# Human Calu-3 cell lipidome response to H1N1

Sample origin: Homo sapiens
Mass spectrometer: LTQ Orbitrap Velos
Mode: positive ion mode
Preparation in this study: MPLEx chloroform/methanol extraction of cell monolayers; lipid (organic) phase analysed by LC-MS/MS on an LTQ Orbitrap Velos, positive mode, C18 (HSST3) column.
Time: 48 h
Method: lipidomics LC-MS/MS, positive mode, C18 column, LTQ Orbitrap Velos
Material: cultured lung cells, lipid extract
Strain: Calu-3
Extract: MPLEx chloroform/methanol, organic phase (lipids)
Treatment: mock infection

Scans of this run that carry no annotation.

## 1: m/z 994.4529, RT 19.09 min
```
507.515: 2289
586.208: 2241
681.542: 3192
769.761: 2381
874.561: 3831
886.302: 3415
905.905: 2742
934.607: 5753
949.327: 4281
966.536: 2924
973.132: 4559
976.279: 10000
977.354: 4399
987.421: 4664
```

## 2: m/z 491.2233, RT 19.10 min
```
117.010: 372
147.020: 1129
148.024: 362
149.025: 266
184.073: 913
321.027: 1411
322.032: 2090
323.034: 2240
377.086: 876
378.094: 3120
379.097: 5796
434.157: 1632
435.159: 5942
491.221: 10000
```

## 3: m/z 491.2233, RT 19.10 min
```
377.115: 536
378.116: 2722
379.064: 4475
434.165: 2676
435.119: 10000
473.359: 425
```

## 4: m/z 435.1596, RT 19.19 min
```
217.160: 467
228.973: 872
245.010: 540
279.128: 749
280.215: 711
281.111: 1212
320.913: 2074
322.007: 989
322.961: 7285
324.932: 2252
337.177: 1282
378.095: 2722
379.099: 10000
417.234: 860
```

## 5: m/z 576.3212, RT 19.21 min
```
119.085: 10000
133.065: 1329
135.080: 436
184.073: 601
263.127: 1462
377.095: 946
433.153: 2013
495.072: 410
```

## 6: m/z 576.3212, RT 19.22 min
```
307.094: 483
365.259: 334
397.277: 592
411.301: 487
429.242: 398
433.156: 4668
489.219: 380
520.383: 367
531.304: 10000
540.121: 378
557.522: 345
558.270: 988
559.420: 2076
568.046: 375
```

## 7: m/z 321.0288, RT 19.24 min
```
143.068: 340
146.930: 10000
165.026: 910
174.963: 1068
223.016: 6192
239.024: 747
241.024: 4603
254.999: 1747
302.972: 464
```

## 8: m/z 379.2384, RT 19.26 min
```
147.020: 2361
148.023: 892
149.025: 861
165.031: 774
166.034: 332
167.036: 333
175.015: 310
243.068: 433
250.086: 903
322.032: 2884
323.033: 10000
379.241: 384
```

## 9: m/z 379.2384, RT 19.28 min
```
321.095: 509
322.087: 2264
323.025: 10000
323.990: 617
361.272: 378
```

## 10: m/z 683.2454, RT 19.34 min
```
195.041: 10000
443.426: 2529
463.316: 1881
464.305: 5347
571.159: 1988
598.186: 1739
622.766: 4804
624.613: 2343
626.459: 2450
627.450: 4411
652.509: 3321
664.566: 4574
665.220: 6747
674.192: 2147
```

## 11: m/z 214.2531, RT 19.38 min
```
97.107: 326
98.093: 491
128.040: 376
154.170: 1020
156.118: 939
157.991: 10000
182.030: 542
196.198: 880
197.198: 1047
214.256: 5806
```

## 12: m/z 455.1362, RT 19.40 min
```
156.978: 2571
171.065: 933
184.994: 1082
213.138: 4951
225.074: 1116
227.180: 936
253.105: 997
273.156: 1518
300.242: 1164
343.180: 1167
399.192: 940
437.159: 10000
438.109: 2198
446.891: 973
```

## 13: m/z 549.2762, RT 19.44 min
```
104.107: 3175
184.073: 10000
185.078: 933
207.999: 837
333.656: 360
342.311: 439
342.992: 558
377.078: 1420
435.104: 345
444.258: 663
454.185: 393
461.260: 708
462.267: 2500
493.035: 674
```

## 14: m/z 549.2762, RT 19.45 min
```
184.022: 2020
433.160: 1206
443.215: 1805
444.304: 3257
461.245: 1610
462.362: 2771
489.042: 1706
490.740: 1415
491.399: 1439
504.405: 1277
505.286: 990
530.699: 4285
531.393: 10000
540.438: 1080
```

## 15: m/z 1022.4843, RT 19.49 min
```
498.408: 2823
534.033: 5527
696.044: 3237
858.717: 3479
891.021: 3905
938.056: 3618
960.378: 4228
962.535: 4007
963.983: 4261
993.436: 3762
1000.722: 3129
1003.807: 10000
1004.861: 8145
1007.344: 2846
```

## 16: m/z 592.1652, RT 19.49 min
```
333.031: 392
439.013: 476
479.044: 5645
495.075: 10000
513.085: 3083
```

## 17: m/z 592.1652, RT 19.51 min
```
399.245: 646
495.118: 948
531.922: 597
536.061: 2051
551.137: 10000
573.388: 329
574.378: 1371
575.351: 598
```

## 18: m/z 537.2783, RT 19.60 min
```
167.031: 632
193.043: 1765
223.067: 379
295.101: 4248
297.143: 1714
309.159: 554
313.139: 1599
321.176: 1265
399.197: 10000
417.199: 1517
479.066: 312
504.207: 806
519.416: 1935
520.208: 2040
```

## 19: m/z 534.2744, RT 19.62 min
```
263.901: 1151
288.909: 5771
300.910: 3010
304.903: 1511
306.919: 1991
317.912: 1666
322.914: 2206
347.922: 3203
415.857: 2013
433.153: 2820
433.868: 1159
474.871: 10000
475.872: 2286
492.881: 3379
```

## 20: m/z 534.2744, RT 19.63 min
```
327.253: 338
415.865: 480
433.178: 10000
473.924: 2069
474.912: 1692
476.017: 665
478.269: 586
489.166: 1380
490.863: 742
516.207: 1646
517.265: 923
```

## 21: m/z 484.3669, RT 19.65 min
```
104.061: 10000
105.053: 4641
106.091: 1151
184.104: 372
425.395: 455
466.421: 1189
467.316: 1127
```

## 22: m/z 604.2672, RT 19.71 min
```
225.944: 7402
263.315: 877
265.236: 3267
289.029: 1932
305.969: 1257
319.256: 2297
346.124: 892
464.319: 10000
465.093: 1521
501.144: 930
502.343: 2244
527.264: 877
568.272: 1236
586.252: 6703
```

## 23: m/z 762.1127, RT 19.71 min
```
170.117: 3862
184.073: 2312
185.077: 319
198.112: 10000
647.049: 951
```

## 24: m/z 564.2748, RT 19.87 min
```
249.987: 711
268.009: 2109
294.067: 559
306.006: 2499
321.994: 6694
323.992: 2012
492.253: 638
504.219: 1017
508.344: 1829
545.449: 326
546.305: 10000
547.328: 2174
```

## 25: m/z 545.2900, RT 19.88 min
```
96.924: 1610
104.107: 3130
146.982: 1822
187.133: 4936
215.129: 3900
216.131: 4056
235.111: 2271
281.070: 2269
283.263: 9268
284.265: 8229
285.269: 2526
353.188: 10000
486.258: 4109
487.237: 4480
```

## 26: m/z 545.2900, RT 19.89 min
```
210.199: 1312
283.155: 2510
284.324: 1706
353.347: 1999
370.274: 1805
417.185: 1041
485.250: 2105
486.329: 2341
487.193: 10000
489.221: 2123
513.266: 989
526.541: 1784
527.410: 7102
528.360: 3212
```

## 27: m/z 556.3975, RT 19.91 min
```
104.107: 10000
184.073: 1996
556.396: 4827
```

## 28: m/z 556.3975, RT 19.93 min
```
184.086: 1263
371.236: 1470
415.403: 1903
479.153: 489
493.174: 433
496.244: 2478
497.271: 1780
500.251: 426
520.220: 1284
521.371: 517
538.426: 3665
539.403: 4658
547.530: 947
556.405: 10000
```

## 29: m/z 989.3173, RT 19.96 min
```
495.086: 393
525.164: 2159
526.169: 2449
527.157: 10000
```

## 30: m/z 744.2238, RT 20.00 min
```
490.332: 3228
584.198: 7548
586.774: 3130
625.394: 3058
641.156: 5089
683.341: 6384
684.629: 9575
685.446: 5408
697.787: 3170
708.172: 3877
714.170: 5541
717.313: 9212
725.726: 10000
726.642: 7432
```

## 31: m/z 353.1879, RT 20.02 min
```
83.059: 1710
215.159: 980
279.140: 1838
281.204: 1497
283.103: 854
293.246: 1650
297.207: 2415
309.891: 747
312.071: 850
317.224: 1047
325.158: 1462
335.244: 10000
336.146: 3438
341.889: 1052
```

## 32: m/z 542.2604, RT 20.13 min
```
125.068: 349
139.126: 314
209.147: 5703
215.069: 452
253.872: 508
269.195: 398
283.212: 1445
297.193: 738
311.112: 677
367.194: 10000
494.125: 561
524.310: 1488
525.251: 6030
```

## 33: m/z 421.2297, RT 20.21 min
```
266.284: 4307
267.287: 3855
309.104: 872
365.166: 10000
```

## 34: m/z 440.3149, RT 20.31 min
```
155.010: 341
266.284: 6953
267.287: 3711
268.291: 10000
284.295: 2250
285.298: 1444
286.301: 4375
365.264: 419
366.267: 1583
422.293: 3286
```

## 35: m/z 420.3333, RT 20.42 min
```
171.115: 2499
266.243: 956
403.242: 10000
```

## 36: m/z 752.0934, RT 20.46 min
```
364.362: 556
631.648: 533
653.593: 7367
654.626: 832
661.528: 750
663.509: 825
692.304: 730
695.387: 1389
715.878: 1141
723.413: 856
733.532: 4027
734.430: 3067
735.206: 10000
736.360: 686
```

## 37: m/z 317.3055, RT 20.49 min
```
93.070: 989
106.031: 1116
117.039: 725
215.183: 708
225.228: 852
247.113: 1285
257.119: 1637
259.286: 1176
271.189: 1895
285.261: 766
289.219: 705
299.177: 10000
300.083: 2963
300.971: 743
```

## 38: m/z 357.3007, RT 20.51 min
```
115.039: 743
268.996: 629
285.009: 1008
286.010: 591
287.007: 4286
296.295: 10000
316.859: 363
```

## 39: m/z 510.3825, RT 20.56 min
```
104.107: 10000
105.110: 3340
106.111: 397
184.073: 1479
185.077: 433
510.383: 8857
```

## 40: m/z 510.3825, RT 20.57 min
```
104.057: 3490
105.073: 2804
105.987: 1037
183.981: 1373
323.256: 796
338.297: 6147
423.309: 760
450.132: 1331
451.540: 1123
452.192: 1438
454.363: 861
465.489: 2915
492.350: 10000
493.321: 1773
```

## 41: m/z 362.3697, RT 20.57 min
```
119.086: 2445
120.089: 2678
121.092: 583
240.268: 166
241.272: 742
242.275: 571
243.288: 117
362.369: 10000
```

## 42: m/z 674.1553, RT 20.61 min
```
210.137: 3918
460.366: 309
595.541: 303
655.572: 537
656.520: 10000
```

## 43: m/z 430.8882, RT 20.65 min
```
208.906: 1010
210.913: 569
311.207: 669
318.898: 5137
320.914: 10000
```

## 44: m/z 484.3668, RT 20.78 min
```
105.140: 520
241.188: 762
271.159: 832
335.170: 648
417.163: 390
429.143: 10000
466.334: 454
467.289: 594
484.372: 853
```

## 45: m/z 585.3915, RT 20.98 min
```
133.086: 837
219.174: 8462
220.177: 10000
221.180: 4258
```

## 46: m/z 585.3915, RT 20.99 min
```
219.115: 7822
220.131: 10000
221.146: 4214
455.030: 312
511.609: 339
512.378: 347
566.846: 335
567.539: 1036
568.459: 2959
```

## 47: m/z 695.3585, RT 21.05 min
```
326.984: 1569
528.294: 1690
574.698: 2005
575.387: 2713
594.047: 1795
610.407: 10000
614.793: 1479
635.444: 1475
660.015: 2784
664.791: 3373
668.390: 1458
677.758: 3832
679.375: 2387
686.674: 2324
```

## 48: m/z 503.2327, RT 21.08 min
```
196.992: 3183
281.152: 3143
377.142: 5005
393.112: 2015
416.088: 3247
420.177: 2708
433.194: 10000
443.201: 2193
444.430: 2351
445.207: 2698
447.261: 3834
467.497: 2284
481.330: 4517
485.414: 4093
```

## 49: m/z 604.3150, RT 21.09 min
```
203.092: 4330
263.325: 3351
265.265: 8098
269.035: 3440
386.178: 10000
463.100: 3722
470.726: 3700
475.181: 3137
529.635: 7012
545.595: 4249
548.328: 4922
561.875: 2703
587.225: 5110
587.972: 3608
```

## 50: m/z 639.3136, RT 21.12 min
```
337.024: 511
338.027: 579
339.029: 482
393.087: 647
394.090: 1394
395.092: 1006
470.121: 354
471.124: 555
526.183: 1970
527.186: 4399
582.246: 2080
583.249: 10000
639.312: 935
```

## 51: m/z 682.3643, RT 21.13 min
```
337.023: 1431
393.086: 2439
469.118: 657
525.179: 4792
581.242: 10000
637.304: 1034
```

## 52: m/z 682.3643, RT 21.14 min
```
582.861: 320
637.348: 10000
638.013: 434
```

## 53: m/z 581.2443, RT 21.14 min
```
147.117: 360
219.175: 228
239.047: 417
295.110: 261
337.024: 1827
393.087: 3279
394.091: 443
469.119: 1405
470.122: 278
525.181: 7319
526.184: 1862
581.244: 10000
```

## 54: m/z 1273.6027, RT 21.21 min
```
469.298: 804
525.143: 2595
581.278: 4004
637.364: 10000
```

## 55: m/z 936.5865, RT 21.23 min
```
694.303: 522
695.350: 3699
704.313: 955
713.469: 2939
715.894: 859
717.028: 2045
876.136: 533
878.135: 1960
880.545: 2362
881.655: 755
894.477: 530
918.157: 1187
919.813: 594
936.584: 10000
```

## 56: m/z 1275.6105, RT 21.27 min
```
525.142: 947
526.329: 517
527.262: 471
581.361: 3071
582.319: 2815
583.295: 2010
637.371: 6196
638.354: 10000
639.391: 5000
640.230: 477
785.471: 314
1173.458: 498
1238.347: 526
1244.465: 306
```

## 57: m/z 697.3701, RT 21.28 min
```
343.424: 304
354.736: 355
357.954: 323
393.073: 374
430.889: 352
450.737: 338
525.173: 2827
526.177: 505
581.243: 10000
637.306: 3447
659.290: 478
```

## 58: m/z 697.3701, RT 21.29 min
```
204.956: 571
521.960: 753
599.625: 2220
602.717: 1526
637.506: 10000
638.786: 1737
641.295: 2035
642.387: 828
653.282: 2014
656.398: 800
661.230: 1318
669.537: 546
677.304: 1669
679.070: 1332
```

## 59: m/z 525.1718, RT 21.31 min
```
141.070: 1092
159.081: 532
169.077: 403
227.048: 939
239.048: 4366
240.051: 455
283.111: 645
295.111: 456
337.025: 2112
393.088: 735
413.057: 1976
414.060: 342
469.120: 10000
470.123: 2248
```

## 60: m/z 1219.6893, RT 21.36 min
```
581.027: 3495
811.390: 5406
896.987: 5180
904.809: 5459
938.994: 10000
1164.095: 2383
1200.012: 7244
1201.746: 9174
1203.329: 6771
```

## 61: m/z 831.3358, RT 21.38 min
```
445.364: 4522
465.268: 1750
491.137: 3263
532.103: 2335
587.959: 5195
617.032: 2247
699.594: 3703
800.222: 3619
801.527: 10000
805.383: 5667
812.794: 3972
821.665: 4828
823.129: 5920
829.387: 3844
```

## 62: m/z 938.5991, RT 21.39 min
```
575.797: 5053
632.984: 4847
655.392: 3849
714.332: 10000
732.094: 3343
841.978: 4043
852.368: 4275
862.650: 4497
883.406: 5822
896.085: 7880
912.427: 4359
920.344: 4021
927.433: 4553
929.548: 8699
```

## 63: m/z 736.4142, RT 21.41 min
```
100.112: 10000
127.075: 351
184.073: 654
673.067: 318
```

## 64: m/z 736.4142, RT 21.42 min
```
607.135: 1926
658.421: 778
662.333: 851
663.176: 1607
678.371: 509
681.240: 4007
691.795: 413
692.895: 399
698.308: 639
701.226: 702
704.632: 360
718.237: 530
719.250: 10000
```

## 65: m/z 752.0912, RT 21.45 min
```
171.069: 1002
304.304: 1735
609.121: 1594
621.011: 1942
649.142: 1470
650.278: 1766
651.170: 1493
654.549: 2610
677.485: 1104
693.362: 4822
697.205: 5410
698.691: 1020
707.627: 1451
735.038: 10000
```

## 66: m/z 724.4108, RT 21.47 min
```
168.983: 1068
328.125: 2997
440.295: 4424
491.961: 3455
536.676: 10000
680.825: 7101
705.397: 2536
707.048: 2432
709.153: 1634
```

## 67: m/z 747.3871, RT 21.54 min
```
184.216: 7629
564.396: 2725
589.271: 2551
659.290: 6538
661.345: 10000
662.303: 2230
671.537: 2826
691.396: 3587
705.117: 5259
714.279: 4598
717.255: 6719
719.310: 5430
729.227: 7885
736.275: 2813
```

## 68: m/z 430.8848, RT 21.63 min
```
132.988: 668
147.131: 5004
161.092: 2220
220.268: 1114
226.995: 4989
243.089: 10000
312.196: 1247
319.242: 1608
375.166: 3298
386.368: 2128
410.036: 1558
413.142: 2209
417.218: 4216
```

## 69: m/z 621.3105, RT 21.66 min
```
353.117: 5176
477.297: 559
514.008: 334
565.354: 10000
602.171: 557
611.708: 430
```

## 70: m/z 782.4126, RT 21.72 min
```
183.942: 953
564.460: 1273
599.558: 1815
615.645: 1300
691.733: 1555
694.543: 1374
719.375: 960
721.236: 1007
722.295: 3993
723.512: 10000
740.379: 1329
746.265: 2036
764.457: 4076
773.396: 1101
```

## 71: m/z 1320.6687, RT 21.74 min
```
512.701: 5513
712.262: 5770
980.110: 8099
1239.107: 6123
1258.486: 5782
1260.896: 5447
1270.975: 5295
1283.943: 5510
1288.478: 5979
1290.707: 8310
1293.317: 6117
1296.301: 8310
1301.958: 10000
1303.115: 8013
```

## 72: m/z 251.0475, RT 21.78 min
```
117.025: 634
123.153: 1117
137.143: 680
149.111: 439
157.020: 358
163.145: 986
173.176: 720
175.078: 3967
191.184: 695
195.189: 883
197.207: 453
215.080: 366
233.153: 10000
234.019: 566
```

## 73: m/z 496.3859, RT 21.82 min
```
202.154: 1837
349.420: 2098
399.169: 2398
435.234: 2970
436.182: 2763
438.353: 4838
440.402: 1818
452.754: 2790
453.780: 2192
468.436: 3182
474.806: 3383
478.258: 10000
479.472: 9439
489.947: 3694
```

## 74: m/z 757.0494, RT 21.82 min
```
120.009: 494
125.000: 662
184.073: 10000
248.161: 629
268.234: 590
311.293: 650
459.405: 529
510.335: 511
521.361: 550
525.145: 609
566.272: 1266
622.722: 522
637.794: 569
659.292: 906
```

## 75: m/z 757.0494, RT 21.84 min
```
441.367: 2103
565.200: 1803
610.398: 1950
626.539: 1934
659.577: 2917
694.438: 2603
696.365: 2956
697.390: 5023
699.187: 3786
700.280: 2774
709.438: 1885
738.459: 10000
739.479: 4400
749.473: 2457
```

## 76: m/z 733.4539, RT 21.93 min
```
170.008: 2198
184.018: 10000
485.442: 3500
621.100: 2153
649.186: 2071
669.299: 2206
675.375: 1985
676.078: 1972
687.380: 2721
696.483: 2085
705.787: 2019
714.846: 4985
715.464: 9569
724.098: 2608
```

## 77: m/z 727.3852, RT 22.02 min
```
537.270: 4432
584.636: 3164
596.711: 3645
607.178: 3365
667.081: 5910
667.835: 5184
669.303: 4920
682.471: 6499
691.151: 3862
697.342: 4731
699.479: 3617
700.511: 5617
709.155: 10000
712.135: 6235
```

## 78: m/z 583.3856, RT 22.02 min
```
219.174: 10000
337.023: 537
338.027: 692
339.029: 625
393.087: 487
394.089: 1058
395.091: 1295
470.122: 418
471.124: 999
526.184: 1209
527.186: 4702
```

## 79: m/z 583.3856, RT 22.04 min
```
219.132: 5737
526.237: 2417
527.235: 10000
528.297: 871
565.223: 489
583.394: 976
```

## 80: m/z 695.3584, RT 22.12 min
```
420.255: 927
519.503: 1115
522.376: 1138
577.143: 985
597.471: 1260
606.377: 995
610.520: 1614
635.297: 10000
636.414: 1189
639.437: 2322
664.697: 1197
666.322: 971
677.467: 3457
678.307: 2074
```

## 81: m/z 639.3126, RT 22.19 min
```
337.023: 310
338.027: 336
393.086: 477
394.089: 788
395.091: 702
526.183: 1461
527.186: 3313
582.246: 2069
583.248: 10000
639.311: 1407
```

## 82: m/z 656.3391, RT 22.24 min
```
441.362: 889
482.331: 1697
530.333: 916
552.170: 2057
582.535: 916
597.508: 1604
598.681: 1001
600.249: 6260
614.324: 965
620.278: 937
626.272: 995
638.359: 6458
639.414: 10000
640.085: 913
```

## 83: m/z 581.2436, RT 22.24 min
```
239.046: 194
337.024: 837
393.086: 1771
469.117: 848
525.180: 6309
581.242: 10000
```

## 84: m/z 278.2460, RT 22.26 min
```
100.131: 1011
104.061: 903
131.826: 928
201.046: 3997
210.798: 1069
219.057: 4717
258.161: 995
278.247: 10000
```

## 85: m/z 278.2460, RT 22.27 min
```
104.949: 4786
119.852: 2907
139.041: 4268
149.099: 2987
163.988: 3316
166.084: 3400
234.931: 3177
236.040: 5545
243.784: 7571
254.861: 3689
260.132: 10000
```

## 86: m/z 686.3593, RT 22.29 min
```
464.216: 4624
482.670: 7490
588.712: 4750
598.484: 3877
627.321: 7510
630.899: 5463
640.388: 8802
642.364: 8234
643.944: 5599
653.157: 3515
658.843: 6407
665.995: 3583
668.091: 10000
668.882: 3698
```

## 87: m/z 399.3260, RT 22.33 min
```
95.086: 758
97.065: 7773
109.065: 9883
109.101: 1447
121.101: 836
123.081: 1076
127.112: 1294
133.101: 729
135.117: 904
159.117: 740
199.073: 861
271.206: 1315
381.315: 3879
399.331: 10000
```

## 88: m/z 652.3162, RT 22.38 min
```
316.128: 1541
325.279: 1553
477.305: 1783
480.954: 2390
505.364: 5029
532.178: 1942
564.155: 1750
592.138: 2757
592.953: 2143
595.507: 3454
634.490: 10000
635.152: 1629
637.252: 2863
648.938: 2113
```

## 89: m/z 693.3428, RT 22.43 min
```
183.936: 4730
377.227: 2783
559.378: 5474
618.899: 2222
631.653: 2893
637.277: 10000
638.531: 3400
642.893: 2391
649.549: 4011
652.177: 2993
657.407: 2650
665.882: 2343
674.510: 5674
675.505: 2991
```

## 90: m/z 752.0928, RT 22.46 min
```
171.030: 753
609.395: 396
653.510: 2666
695.439: 382
733.838: 1310
735.040: 10000
```

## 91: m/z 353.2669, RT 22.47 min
```
95.092: 1017
109.145: 2136
123.041: 2440
137.078: 1633
151.092: 3574
165.118: 2067
179.071: 1028
191.145: 2090
193.127: 3132
275.327: 947
309.351: 1282
317.324: 3564
335.348: 2715
353.272: 10000
```
